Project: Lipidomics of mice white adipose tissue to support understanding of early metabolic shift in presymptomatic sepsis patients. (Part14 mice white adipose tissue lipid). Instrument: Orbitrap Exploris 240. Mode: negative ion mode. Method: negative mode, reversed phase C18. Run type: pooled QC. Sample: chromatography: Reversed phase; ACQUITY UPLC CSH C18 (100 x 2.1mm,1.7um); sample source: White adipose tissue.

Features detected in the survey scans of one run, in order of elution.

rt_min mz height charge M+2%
14.89 1322.329 6.0e5 1 76
14.89 1487.287 5.7e5 1 -
14.89 1321.327 4.3e5 - -
14.89 446.905 3.6e5 - -
14.91 694.635 1.4e6 1 13
14.91 1443.186 8.8e5 1 -
14.92 1440.192 1.3e6 1 -
14.97 1223.228 3.5e5 1 -
14.98 461.116 7.8e5 1 25
14.98 1302.245 4.9e5 1 71
15.07 743.139 2.2e6 1 58
15.07 967.194 4.1e5 1 32
15.07 966.195 4.0e5 - -
15.08 224.027 3.0e6 1 7
15.08 225.025 2.2e6 - -
15.08 241.056 6.0e5 - -
15.08 298.047 5.0e5 - -
15.09 297.047 2.4e6 - -
15.09 1277.301 8.6e5 1 -
15.09 240.059 8.0e5 - -
15.09 1025.252 6.3e5 1 81
15.09 1321.328 5.7e5 1 -
15.09 1099.272 4.6e5 1 97
15.09 1249.309 4.0e5 1 38
15.09 299.043 3.6e5 - -
15.24 1447.965 1.3e6 1 40
15.24 1427.319 3.7e5 1 -
15.26 313.078 2.6e6 1 12
15.26 224.027 2.0e6 1 7
15.26 225.025 1.6e6 - -
15.26 297.047 1.6e6 - -
15.26 1025.162 6.7e5 1 97
15.26 240.059 4.9e5 1 -
15.26 1099.270 4.3e5 1 96
15.26 241.056 3.7e5 - -
15.26 298.047 3.4e5 - -
15.43 239.060 2.4e6 - -
15.43 224.027 1.1e6 1 6
15.43 297.047 9.8e5 - -
15.43 225.025 8.7e5 - -
15.46 1449.980 5.6e5 1 44
15.59 224.027 6.6e5 1 7
15.59 297.047 6.4e5 - -
15.59 225.025 4.8e5 - -
15.74 223.028 3.3e6 - -
15.74 224.027 4.1e5 1 6
15.74 225.025 3.3e5 - -
15.88 223.028 2.0e6 - -
20.97 306.919 3.5e5 1 35
21.01 235.926 1.1e6 - -
21.01 439.888 4.6e5 - -
21.01 371.901 4.5e5 - -
21.01 792.859 4.3e5 1 -
21.01 430.928 4.0e5 1 15
21.02 248.960 1.9e6 1 -
21.02 316.948 1.8e6 1 -
21.02 452.922 1.2e6 1 -
21.02 588.897 1.2e6 1 5
21.02 520.910 1.1e6 1 5
21.02 202.079 9.5e5 1 -
21.02 724.872 5.3e5 1 -
21.02 498.915 3.8e5 1 15
21.03 384.935 1.4e6 1 -
21.03 362.941 1.2e6 1 16
21.03 226.966 1.0e6 1 14
21.03 294.953 8.4e5 1 12
21.03 656.885 7.2e5 1 -
21.03 650.867 4.7e5 1 -
21.03 718.854 4.3e5 1 -
21.03 604.871 4.2e5 - -
21.03 672.858 4.1e5 - -
21.03 536.884 3.9e5 - -
21.03 566.903 3.8e5 1 17
21.03 634.890 3.6e5 1 28
21.04 582.880 5.5e5 1 -
21.05 378.918 6.6e5 1 -
21.05 514.893 5.5e5 1 -
21.08 446.905 4.0e5 - -
21.11 310.931 4.2e5 - -
21.32 235.926 1.7e6 - -
21.32 249.978 1.7e6 1 -
21.32 225.897 8.3e5 - -
21.32 239.949 7.1e5 - -
21.32 352.853 4.3e5 - -
21.32 231.932 3.9e5 - -
21.32 205.988 3.4e5 - -
